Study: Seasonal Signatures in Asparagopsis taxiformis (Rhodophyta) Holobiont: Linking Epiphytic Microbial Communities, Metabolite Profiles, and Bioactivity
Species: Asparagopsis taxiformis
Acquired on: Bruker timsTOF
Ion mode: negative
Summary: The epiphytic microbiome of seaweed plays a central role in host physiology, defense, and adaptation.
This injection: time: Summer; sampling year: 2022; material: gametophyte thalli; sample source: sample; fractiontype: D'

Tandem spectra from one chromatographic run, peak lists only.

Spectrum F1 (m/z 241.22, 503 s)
intense | 241.22
moderate | 240.74

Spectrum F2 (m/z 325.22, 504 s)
intense | 245.15	325.08	325.28

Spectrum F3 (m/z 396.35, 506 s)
intense | 130.09	396.34
moderate | 317.12	352.36

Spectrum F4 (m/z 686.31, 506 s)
intense | 126.91	361.20

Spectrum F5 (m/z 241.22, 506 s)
intense | 241.22
faint | 103.51

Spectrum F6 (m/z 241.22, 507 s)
intense | 241.22
faint | 223.21

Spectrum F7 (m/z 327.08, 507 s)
intense | 327.08
moderate | 245.16	327.18

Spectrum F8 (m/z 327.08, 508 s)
intense | 327.08
moderate | 245.16

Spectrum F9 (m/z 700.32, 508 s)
intense | 312.29	313.29	456.27	476.27	641.58
moderate | 126.91	325.01	516.29	642.58

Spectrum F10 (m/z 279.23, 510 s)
intense | 279.23
faint | 261.22

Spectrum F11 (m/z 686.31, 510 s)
intense | 126.91	170.85	279.24

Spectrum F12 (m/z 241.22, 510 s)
intense | 241.22
faint | 223.06

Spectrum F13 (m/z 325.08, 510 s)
intense | 279.23	325.08
moderate | 245.15	280.23

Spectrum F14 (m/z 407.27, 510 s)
intense | 389.25	390.26
moderate | 152.97	407.27

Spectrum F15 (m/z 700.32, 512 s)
intense | 312.29	313.29	641.57
moderate | 126.90	305.00	305.68	314.30	476.28	496.28	516.28	642.57

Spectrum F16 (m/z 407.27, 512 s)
intense | 389.25	407.26
moderate | 390.26

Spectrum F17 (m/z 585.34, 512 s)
intense | 253.22	279.23	585.34
moderate | 160.84	303.23	367.22	368.22	409.22

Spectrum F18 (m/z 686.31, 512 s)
intense | 115.00	126.90

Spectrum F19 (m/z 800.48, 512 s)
intense | 126.90	356.79

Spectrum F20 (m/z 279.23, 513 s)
intense | 279.23
faint | 264.79	279.47

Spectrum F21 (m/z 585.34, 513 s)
intense | 253.21	279.24	367.21	409.22	585.34
moderate | 126.90	235.13	378.93

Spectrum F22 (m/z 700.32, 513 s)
intense | 312.29	641.57
moderate | 126.91	214.84	305.00	313.29	476.27	496.28	516.29	642.58

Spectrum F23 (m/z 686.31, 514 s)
intense | 116.93	126.91	279.23	509.93	641.57

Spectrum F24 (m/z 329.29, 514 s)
intense | 329.29
moderate | 128.63	269.25	311.27	313.26
faint | 270.25	329.26

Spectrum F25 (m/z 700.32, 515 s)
intense | 312.29	641.58
moderate | 126.91	305.00	313.29	313.30	456.27	458.15	476.28	496.28	516.29	642.58

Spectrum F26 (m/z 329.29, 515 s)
intense | 329.29
moderate | 221.15	297.18	311.26	313.25	329.21

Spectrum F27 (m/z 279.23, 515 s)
intense | 279.23

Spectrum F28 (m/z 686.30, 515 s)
intense | 126.91	278.84	641.58

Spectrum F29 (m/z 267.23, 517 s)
intense | 267.23

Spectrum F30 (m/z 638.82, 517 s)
intense | 126.90	304.23	312.29	476.28	558.34

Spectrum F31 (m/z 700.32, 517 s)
intense | 312.29	313.30	641.57
moderate | 126.90	285.00	305.01	395.25	477.28	496.28	516.29	540.27	642.58

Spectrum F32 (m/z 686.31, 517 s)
intense | 126.90	641.58

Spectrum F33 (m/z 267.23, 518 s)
intense | 267.23
moderate | 115.16

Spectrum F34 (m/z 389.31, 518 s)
intense | 297.18

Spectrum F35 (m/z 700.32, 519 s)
intense | 312.29	313.29	476.28	641.57
moderate | 126.91	305.00	317.07	456.27	496.28	516.28	642.58

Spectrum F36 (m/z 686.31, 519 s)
intense | 126.90	230.81

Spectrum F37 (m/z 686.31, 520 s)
intense | 126.90	312.29	641.57

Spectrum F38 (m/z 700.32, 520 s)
intense | 312.29	641.58
moderate | 114.34	116.93	126.90	284.99	305.00	456.27	476.27	496.28	516.29	542.89	642.57

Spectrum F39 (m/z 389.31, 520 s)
intense | 329.21	329.29

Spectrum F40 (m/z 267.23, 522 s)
intense | 267.23

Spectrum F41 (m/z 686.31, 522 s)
intense | 126.90	212.90	641.57

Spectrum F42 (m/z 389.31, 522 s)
intense | 329.30

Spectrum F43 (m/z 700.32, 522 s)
intense | 312.29	313.29	641.57
moderate | 126.90	305.00	397.33	456.27	476.26	476.28	477.27	496.27	496.28	516.29	634.26

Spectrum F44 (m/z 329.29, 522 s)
intense | 329.29
moderate | 202.99	311.28	312.28	313.26
faint | 269.25	314.25	317.37

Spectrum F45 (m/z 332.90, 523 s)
intense | 331.30

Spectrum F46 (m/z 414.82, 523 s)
intense | 226.18	329.28	332.90	333.90	334.89

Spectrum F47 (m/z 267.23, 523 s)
intense | 267.23
moderate | 206.16
faint | 267.17

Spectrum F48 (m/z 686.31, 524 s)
intense | 126.91	382.20

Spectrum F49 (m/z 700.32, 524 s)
intense | 312.29	641.57
moderate | 126.90	264.99	285.00	313.29	456.27	476.28	496.28	516.29	517.30	642.56	642.58

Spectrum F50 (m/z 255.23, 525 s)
intense | 255.23

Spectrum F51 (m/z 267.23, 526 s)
intense | 267.23
moderate | 196.16

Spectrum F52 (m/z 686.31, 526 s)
intense | 126.91	313.29	641.56	641.58

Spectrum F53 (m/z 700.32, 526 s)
intense | 312.29	476.27	641.57
moderate | 126.90	264.99	305.00	312.26	313.29	417.25	477.27	496.28	516.29	580.29	642.58

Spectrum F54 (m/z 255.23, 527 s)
intense | 255.23

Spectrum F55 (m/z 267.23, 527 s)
intense | 267.23

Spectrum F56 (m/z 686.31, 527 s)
intense | 126.91	641.58

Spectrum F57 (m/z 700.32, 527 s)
intense | 312.29	641.57	642.57
moderate | 113.47	126.90	305.00	313.28	313.30	436.26	456.27	476.28	496.28	516.28	540.26	560.62

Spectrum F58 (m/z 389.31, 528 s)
intense | 329.29

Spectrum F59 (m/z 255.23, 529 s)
intense | 255.23

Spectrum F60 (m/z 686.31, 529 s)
intense | 126.90	312.29	496.28
moderate | 641.56

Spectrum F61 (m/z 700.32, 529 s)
intense | 312.29	516.28	641.57	642.58
moderate | 126.90	264.99	304.99	305.00	313.27	313.29	456.27	476.28	477.27	496.27	497.29	540.23

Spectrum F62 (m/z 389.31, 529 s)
intense | 113.83

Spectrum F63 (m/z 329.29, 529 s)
intense | 329.29
moderate | 311.27	313.26
faint | 207.08

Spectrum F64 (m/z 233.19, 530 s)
intense | 233.19
moderate | 203.14

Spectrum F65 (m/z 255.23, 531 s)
intense | 255.23
faint | 188.02

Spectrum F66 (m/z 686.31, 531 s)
intense | 126.91	312.29	476.27	641.57

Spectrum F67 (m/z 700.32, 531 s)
intense | 312.29	641.57
moderate | 126.91	264.99	272.50	285.99	305.00	313.30	314.29	362.62	476.28	477.27	496.29	516.29	570.33	642.58
faint | 456.27

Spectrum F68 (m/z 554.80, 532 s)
intense | 126.91	257.08

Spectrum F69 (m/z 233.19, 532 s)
intense | 136.94	205.16	233.19

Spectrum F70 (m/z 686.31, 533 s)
intense | 126.91	313.30	641.57

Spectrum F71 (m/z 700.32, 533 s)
intense | 312.29	641.57
moderate | 126.91	285.00	305.00	313.30	456.27	476.28	496.28	497.29	516.29	517.27	540.27	541.27	642.58
faint | 295.23

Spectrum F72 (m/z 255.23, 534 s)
intense | 255.23
faint | 255.25

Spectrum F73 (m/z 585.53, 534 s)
intense | 255.23
moderate | 256.24

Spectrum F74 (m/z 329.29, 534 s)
intense | 329.29
moderate | 311.27
faint | 209.09	218.38	313.25	313.26	327.26
